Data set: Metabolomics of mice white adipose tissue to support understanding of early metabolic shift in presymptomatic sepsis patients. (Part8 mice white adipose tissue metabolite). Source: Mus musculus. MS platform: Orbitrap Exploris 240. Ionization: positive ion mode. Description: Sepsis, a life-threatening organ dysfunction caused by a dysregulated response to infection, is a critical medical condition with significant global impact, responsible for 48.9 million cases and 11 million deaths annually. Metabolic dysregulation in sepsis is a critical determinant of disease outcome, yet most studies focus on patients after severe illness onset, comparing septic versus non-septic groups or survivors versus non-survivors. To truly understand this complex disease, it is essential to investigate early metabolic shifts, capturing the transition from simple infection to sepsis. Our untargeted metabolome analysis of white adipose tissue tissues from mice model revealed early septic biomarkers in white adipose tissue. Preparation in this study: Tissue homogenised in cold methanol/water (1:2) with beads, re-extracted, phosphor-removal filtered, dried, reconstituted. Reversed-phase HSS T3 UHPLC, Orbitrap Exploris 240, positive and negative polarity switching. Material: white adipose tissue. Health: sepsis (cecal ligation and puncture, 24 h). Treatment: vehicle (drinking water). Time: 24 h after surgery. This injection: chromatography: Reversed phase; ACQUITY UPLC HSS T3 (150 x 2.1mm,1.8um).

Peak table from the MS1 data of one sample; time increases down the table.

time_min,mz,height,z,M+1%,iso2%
10.88,337.329,7.9e4,-,-,-
10.88,103.075,7.1e4,-,-,-
10.89,463.342,2.0e5,2,63,-
10.89,267.231,8.9e4,-,-,-
10.89,363.310,8.3e4,-,-,-
10.89,287.149,7.9e4,-,-,-
10.89,331.889,7.3e4,-,-,-
10.91,672.490,1.6e5,-,-,-
10.91,215.126,8.7e4,-,-,-
10.91,257.247,7.9e4,-,-,-
10.91,479.371,7.0e4,-,-,-
10.92,291.232,1.1e5,-,-,-
10.92,580.416,9.5e4,-,-,-
10.92,658.510,7.9e4,-,-,-
10.92,532.710,7.2e4,-,-,-
10.92,702.536,7.1e4,-,-,-
10.93,441.330,1.7e5,-,-,-
10.93,684.297,1.1e5,-,-,-
10.93,336.311,7.7e4,-,-,-
10.93,150.112,7.6e4,-,-,-
10.93,103.050,7.1e4,-,-,-
10.94,628.463,1.8e5,-,-,-
10.94,686.439,1.8e5,-,-,-
10.94,691.350,1.4e5,-,-,-
10.94,491.309,8.4e4,-,-,-
10.94,253.180,8.0e4,-,-,-
10.95,620.404,2.6e5,-,-,-
10.95,820.598,1.2e5,-,-,-
10.95,365.303,8.7e4,-,-,-
10.96,540.447,5.0e5,1,28,-
10.96,421.340,9.9e4,-,-,-
10.96,558.403,8.1e4,-,-,-
10.96,528.767,7.1e4,-,-,-
10.97,399.358,4.6e5,1,26,-
10.97,536.390,1.4e5,-,-,-
10.97,461.363,8.7e4,-,-,-
10.97,359.243,8.0e4,-,-,-
10.97,111.080,7.4e4,-,-,-
10.98,683.293,6.6e5,-,-,-
10.98,776.573,2.0e5,1,40,-
10.98,760.463,1.3e5,-,-,-
10.98,469.295,9.4e4,-,-,-
10.98,397.303,8.7e4,-,-,-
10.98,495.224,7.4e4,-,-,-
10.99,529.332,8.2e5,2,71,-
10.99,699.267,2.6e5,-,-,-
10.99,468.289,1.2e5,-,-,-
11.00,492.364,1.0e5,-,-,-
11.00,246.178,6.9e4,-,-,-
11.00,153.127,6.7e4,-,-,-
11.00,187.133,6.6e4,-,-,-
11.02,732.547,2.8e5,1,55,-
11.02,514.377,1.2e5,-,-,-
11.02,193.122,8.0e4,-,-,-
11.03,255.232,4.1e5,1,22,-
11.03,584.473,2.1e5,-,-,-
11.03,85.101,8.7e4,-,-,-
11.03,231.232,8.5e4,-,-,-
11.04,507.319,6.7e5,2,58,-
11.04,253.214,6.7e5,1,18,-
11.04,688.521,4.3e5,1,38,-
11.04,237.221,1.8e5,-,-,-
11.04,664.428,1.5e5,-,-,-
11.04,87.085,1.0e5,-,-,-
11.04,277.214,8.6e4,-,-,-
11.04,242.248,8.4e4,-,-,-
11.04,144.066,7.5e4,-,-,-
11.04,139.075,7.1e4,-,-,-
11.04,306.300,6.6e4,-,-,-
11.05,678.338,4.5e5,-,-,-
11.05,485.306,3.5e5,1,25,-
11.05,337.272,6.8e4,-,-,-
11.06,485.810,3.9e5,-,-,-
11.06,952.578,2.3e5,1,59,-
11.06,585.477,7.7e4,-,-,-
11.06,127.075,7.4e4,-,-,-
11.07,644.494,5.6e5,1,31,-
11.07,496.384,1.9e5,-,-,-
11.07,716.516,9.8e4,-,-,-
11.07,470.351,8.3e4,-,-,-
11.08,507.793,8.0e4,-,-,-
11.08,131.070,7.0e4,-,-,-
11.09,600.468,7.0e5,1,37,-
11.09,496.340,2.7e5,-,-,-
11.09,463.293,1.6e5,2,60,-
11.09,113.132,8.5e4,-,-,-
11.09,439.380,8.5e4,-,-,-
11.10,908.552,3.4e5,1,56,-
11.10,708.457,1.4e5,-,-,-
11.10,452.358,1.2e5,-,-,-
11.10,197.117,7.6e4,-,-,-
11.10,511.327,6.6e4,-,-,-
11.11,286.274,9.9e4,-,-,-
11.11,628.499,9.6e4,-,-,-
11.11,174.962,8.3e4,-,-,-
11.11,172.170,7.2e4,-,-,-
11.11,199.133,6.7e4,-,-,-
11.13,556.442,8.4e5,1,30,-
11.13,71.086,2.5e5,-,-,-
11.13,422.327,9.7e4,-,-,-
11.13,193.970,8.1e4,-,-,-
11.14,864.525,4.7e5,1,54,-
11.14,358.368,2.1e5,-,-,-
11.14,679.341,8.5e4,-,-,-
11.14,579.361,8.5e4,-,-,-
11.15,312.362,1.7e5,-,-,-
11.15,429.240,1.7e5,-,-,-
11.15,746.563,1.3e5,-,-,-
11.15,535.335,9.1e4,-,-,-
11.15,624.237,7.4e4,-,-,-
11.15,352.321,7.1e4,-,-,-
11.16,306.300,8.4e4,-,-,-
11.16,167.034,7.7e4,-,-,-
11.16,225.185,7.1e4,-,-,-
11.16,88.022,6.7e4,-,-,-
11.17,197.154,8.4e4,-,-,-
11.17,192.008,6.8e4,-,-,-
11.17,752.481,6.6e4,-,-,-
11.17,70.073,6.6e4,-,-,-
11.18,292.285,3.6e5,-,-,-
11.18,685.436,3.1e5,-,-,-
11.18,269.211,6.7e4,-,-,-
11.18,361.222,6.7e4,-,-,-
11.18,270.279,6.6e4,-,-,-
11.19,820.499,4.8e5,1,53,20
11.19,297.240,2.1e5,-,-,-
11.19,407.337,1.6e5,-,-,-
11.19,75.811,7.0e4,-,-,-
11.19,230.183,6.9e4,-,-,-
11.20,659.287,2.9e5,-,-,-
11.20,637.305,2.8e5,1,38,-
11.20,675.261,1.3e5,-,-,-
11.20,700.263,1.1e5,-,-,-
11.20,137.096,1.0e5,-,-,-
11.20,315.134,7.7e4,-,-,-
11.21,584.437,2.0e5,-,-,-
11.22,363.311,6.2e5,1,23,-
11.22,776.473,5.1e5,1,42,-
11.22,512.315,1.2e5,-,-,-
11.22,564.359,8.2e4,-,-,-
11.22,111.080,7.3e4,-,-,-
11.22,331.889,7.2e4,-,-,-
11.22,326.147,7.0e4,-,-,-
11.22,434.852,6.6e4,-,-,-
11.23,336.311,7.1e5,1,20,-
11.23,513.322,1.1e5,-,-,-
11.23,341.266,9.8e4,-,-,-
11.23,446.802,7.7e4,-,-,-
11.23,257.247,7.7e4,-,-,-
11.25,540.410,1.9e5,-,-,-
11.25,389.306,1.4e5,-,-,-
11.25,297.279,8.3e4,-,-,-
11.25,154.123,7.2e4,-,-,-
11.25,529.332,6.7e4,-,-,-
11.26,411.320,8.9e4,-,-,-
11.27,732.447,3.8e5,1,49,-
11.27,272.258,9.6e4,-,-,-
11.27,237.221,9.1e4,-,-,-
11.27,143.070,8.3e4,-,-,-
11.28,309.240,9.6e4,-,-,-
11.28,296.899,8.8e4,-,-,-
11.28,315.253,8.2e4,-,-,-
11.28,139.075,7.8e4,-,-,-
11.28,190.988,7.5e4,-,-,-
11.28,481.890,6.6e4,-,-,-
11.29,269.248,3.7e5,1,22,-
11.29,115.039,1.4e5,-,-,-
11.29,206.089,9.8e4,-,-,-
11.29,136.990,8.1e4,-,-,-
11.29,631.393,8.0e4,-,-,-
11.30,556.342,1.2e5,-,-,-
11.30,565.855,8.4e4,-,-,-
11.30,433.332,7.7e4,-,-,-
11.30,624.237,7.5e4,-,-,-
11.31,688.421,3.4e5,1,45,-
11.31,280.263,2.3e5,-,-,-
11.31,557.348,1.1e5,-,-,-
11.32,601.373,1.2e5,-,-,-
11.32,448.336,1.1e5,-,-,-
11.32,423.275,6.9e4,-,-,-
11.33,644.395,2.3e5,1,63,-
11.33,213.185,7.4e4,-,-,-
11.34,600.368,1.8e5,-,-,-
11.34,349.238,1.5e5,-,-,-
11.34,119.086,7.1e4,-,-,-
11.36,834.607,1.1e5,-,-,-
11.36,619.527,8.7e4,-,-,-
11.36,479.371,8.3e4,-,-,-
11.36,249.206,8.2e4,-,-,-
11.36,311.258,7.1e4,-,-,-
11.37,452.358,9.0e4,-,-,-
11.37,478.368,8.7e4,-,-,-
11.37,483.408,7.1e4,-,-,-
11.37,617.384,7.0e4,-,-,-
11.37,168.102,6.7e4,-,-,-
11.37,503.799,6.7e4,-,-,-
11.38,790.588,1.6e5,1,49,-
11.38,426.324,1.5e5,2,47,-
11.38,572.371,1.0e5,-,-,-
11.38,163.075,7.9e4,-,-,-
11.40,289.274,2.3e5,-,-,-
11.40,257.190,8.5e4,-,-,-
11.40,193.122,7.7e4,-,-,-
11.40,143.070,7.2e4,-,-,-
11.41,746.563,2.8e5,1,43,-
11.41,404.312,9.7e4,-,-,-
11.41,172.170,6.9e4,-,-,-
11.42,183.174,7.9e4,-,-,-
11.42,608.385,7.4e4,-,-,-
11.44,131.070,7.9e4,-,-,-
11.44,127.112,7.3e4,-,-,-
11.44,285.206,6.6e4,-,-,-
11.45,702.536,4.4e5,1,33,-
11.47,193.159,6.6e4,-,-,-
11.48,377.266,1.4e5,-,-,-
11.48,355.285,1.3e5,-,-,-
11.48,564.359,8.4e4,-,-,-
11.48,263.237,7.1e4,-,-,-
11.49,658.510,5.3e5,1,38,-
11.49,528.768,7.8e4,-,-,-
11.49,760.463,7.0e4,-,-,-
11.49,434.853,6.8e4,-,-,-
11.50,554.409,1.7e5,-,-,-
11.50,193.970,1.0e5,-,-,-
11.50,549.455,8.8e4,-,-,-
11.50,184.133,7.1e4,-,-,-
11.51,615.487,2.4e5,-,-,-
11.51,631.392,9.4e4,-,-,-
11.51,415.211,7.1e4,-,-,-
11.52,237.185,7.4e4,-,-,-
11.52,181.987,6.9e4,-,-,-
11.53,579.361,7.1e4,-,-,-
11.54,570.458,7.6e5,1,32,-
11.54,614.484,6.4e5,-,-,-
11.54,553.407,4.4e5,-,-,-
11.54,548.452,2.4e5,-,-,-
11.54,469.329,9.6e4,-,-,-
11.54,313.310,7.4e4,-,-,-
11.55,532.710,7.7e4,-,-,-
11.56,127.075,8.8e4,-,-,-
11.56,587.868,8.7e4,-,-,-
11.57,527.435,2.4e5,-,-,-
11.57,513.415,1.9e5,1,30,-
11.57,665.460,1.3e5,-,-,-
11.57,297.242,7.1e4,-,-,-
11.59,470.351,1.0e5,-,-,-
11.59,448.336,9.7e4,-,-,-
11.60,503.799,7.6e4,-,-,-
11.60,267.231,7.2e4,-,-,-
11.60,326.147,6.9e4,-,-,-
11.60,608.385,6.8e4,-,-,-
11.61,526.431,8.0e5,-,-,-
11.61,522.355,4.1e5,1,31,-
11.61,336.311,6.8e4,-,-,-
11.62,482.405,7.4e5,1,31,-
11.62,495.224,8.0e4,-,-,-
11.62,336.326,7.7e4,-,-,-
11.62,700.428,6.8e4,-,-,-
11.63,471.796,7.4e4,-,-,-
11.63,197.117,6.9e4,-,-,-
11.63,154.123,6.7e4,-,-,-
11.64,371.363,3.1e5,-,-,-
11.64,331.889,8.1e4,-,-,-
11.64,565.855,7.4e4,-,-,-
11.64,359.243,7.2e4,-,-,-
11.64,521.773,7.0e4,-,-,-
11.65,438.379,5.6e5,-,-,-
11.65,394.353,2.9e5,1,20,-
11.65,272.258,2.0e5,-,-,-
11.65,237.221,1.6e5,-,-,-
11.65,716.437,9.0e4,-,-,-
11.65,469.295,8.2e4,-,-,-
11.65,300.290,7.0e4,-,-,-
11.65,67.054,6.7e4,-,-,-
11.66,255.232,4.8e5,1,19,-
11.66,377.326,1.4e5,-,-,-
11.66,277.214,1.3e5,-,-,-
11.67,317.269,1.4e5,-,-,-
11.67,207.174,7.0e4,-,-,-
11.67,675.418,6.6e4,-,-,-
11.68,315.253,4.6e5,1,20,-
11.68,339.251,2.5e5,-,-,-
11.68,747.567,9.9e4,-,-,-
11.68,404.311,8.0e4,-,-,-
11.68,143.107,6.7e4,-,-,-
11.69,573.359,9.7e4,-,-,-
11.69,444.405,9.2e4,-,-,-
11.69,388.342,8.6e4,-,-,-
11.69,88.022,6.6e4,-,-,-
11.71,129.091,9.6e4,-,-,-
11.71,343.296,9.0e4,-,-,-
11.71,337.235,8.5e4,-,-,-
11.71,253.142,8.4e4,-,-,-
11.71,394.301,7.7e4,-,-,-
11.71,125.032,7.2e4,-,-,-
11.71,148.097,6.7e4,-,-,-
11.71,617.384,6.7e4,-,-,-
11.72,746.563,2.4e5,-,-,-
11.72,340.358,1.9e5,-,-,-
11.72,684.203,6.8e4,-,-,-
11.73,428.380,7.7e4,-,-,-
11.73,595.371,7.4e4,-,-,-
11.73,496.421,7.4e4,-,-,-
11.74,270.316,1.1e5,-,-,-
11.74,402.358,8.6e4,-,-,-
11.74,187.133,7.0e4,-,-,-
11.74,111.080,6.9e4,-,-,-
11.75,281.912,9.9e4,-,-,-
11.75,241.180,8.5e4,-,-,-
11.75,127.075,8.4e4,-,-,-
11.76,537.149,1.8e5,1,52,-
11.76,119.086,6.8e4,-,-,-
11.76,601.374,6.6e4,-,-,-
11.77,371.101,4.9e5,1,34,-
11.77,393.298,2.4e5,-,-,-
11.77,287.269,7.4e4,-,-,-
11.77,244.227,7.1e4,-,-,-
11.78,427.378,2.5e5,-,-,-
11.78,518.812,7.4e4,-,-,-
11.78,587.868,6.8e4,-,-,-
11.79,311.164,9.7e4,-,-,-
11.79,129.055,9.5e4,-,-,-
11.79,291.195,7.4e4,-,-,-
11.79,532.710,7.1e4,-,-,-
11.80,658.510,5.3e5,1,35,-
11.80,517.778,9.3e4,-,-,-
11.80,319.284,7.4e4,-,-,-
11.80,168.102,7.1e4,-,-,-
11.82,449.360,9.5e4,-,-,-
11.82,98.079,8.8e4,-,-,-
11.82,206.988,7.0e4,-,-,-
11.82,154.123,6.7e4,-,-,-
11.83,614.484,6.3e5,1,36,-
11.83,551.345,1.0e5,-,-,-
11.83,774.558,8.9e4,-,-,-
11.83,97.101,6.8e4,-,-,-
11.84,430.389,8.4e5,1,26,-
11.84,369.384,2.3e5,-,-,-
11.84,579.361,8.2e4,-,-,-
11.84,359.243,7.5e4,-,-,-
11.84,70.073,7.4e4,-,-,-
11.85,127.112,6.7e4,-,-,-
11.86,271.206,1.1e5,-,-,-
11.86,730.531,9.1e4,-,-,-
11.87,570.458,7.1e5,1,34,-
11.87,649.303,1.0e5,-,-,-
11.87,595.371,8.5e4,-,-,-
11.87,279.232,8.2e4,-,-,-
11.87,199.133,7.2e4,-,-,-
11.87,199.126,7.2e4,-,-,-
11.87,184.133,6.8e4,-,-,-
11.88,233.175,8.1e4,-,-,-
11.88,511.327,7.0e4,-,-,-
11.88,135.102,6.8e4,-,-,-
11.88,684.202,6.7e4,-,-,-
11.89,609.380,1.1e5,-,-,-
11.90,526.431,7.1e5,-,-,-
11.90,686.504,1.6e5,-,-,-
11.90,355.285,8.8e4,-,-,-
11.90,187.133,8.5e4,-,-,-
11.91,377.266,1.3e5,-,-,-
11.91,213.160,8.9e4,-,-,-
11.91,631.393,8.9e4,-,-,-
11.91,538.539,7.4e4,-,-,-
11.91,225.185,6.9e4,-,-,-
11.91,670.233,6.8e4,-,-,-
11.91,206.988,6.8e4,-,-,-
11.92,483.408,1.9e5,-,-,-
11.92,348.274,9.2e4,-,-,-
11.94,377.229,2.3e5,-,-,-
11.94,270.279,1.7e5,-,-,-
11.94,290.926,1.0e5,-,-,-
11.94,315.134,7.9e4,-,-,-
11.94,230.183,6.7e4,-,-,-
11.94,183.174,6.7e4,-,-,-
11.95,197.117,7.4e4,-,-,-
11.95,89.964,7.4e4,-,-,-
11.95,481.891,6.7e4,-,-,-
11.96,237.185,8.2e4,-,-,-
11.96,565.855,8.1e4,-,-,-
11.96,361.222,6.7e4,-,-,-
11.96,196.126,6.7e4,-,-,-
11.97,482.405,7.1e5,-,-,-
11.97,331.889,8.9e4,-,-,-
11.98,642.479,2.2e5,1,42,-
11.98,200.165,8.9e4,-,-,-
11.98,84.044,7.1e4,-,-,-
11.98,303.253,6.7e4,-,-,-
11.99,300.290,3.8e5,1,19,-
12.00,388.394,2.4e5,1,32,-
12.00,246.178,7.2e4,-,-,-
12.01,598.453,2.5e5,-,-,-
12.01,319.284,8.4e4,-,-,-
12.01,587.868,6.8e4,-,-,-
12.02,533.280,1.6e5,-,-,-
12.02,477.301,7.5e4,-,-,-
12.02,181.987,7.4e4,-,-,-
12.03,491.309,1.0e5,-,-,-
12.03,121.101,9.6e4,-,-,-
12.05,599.456,9.9e4,-,-,-
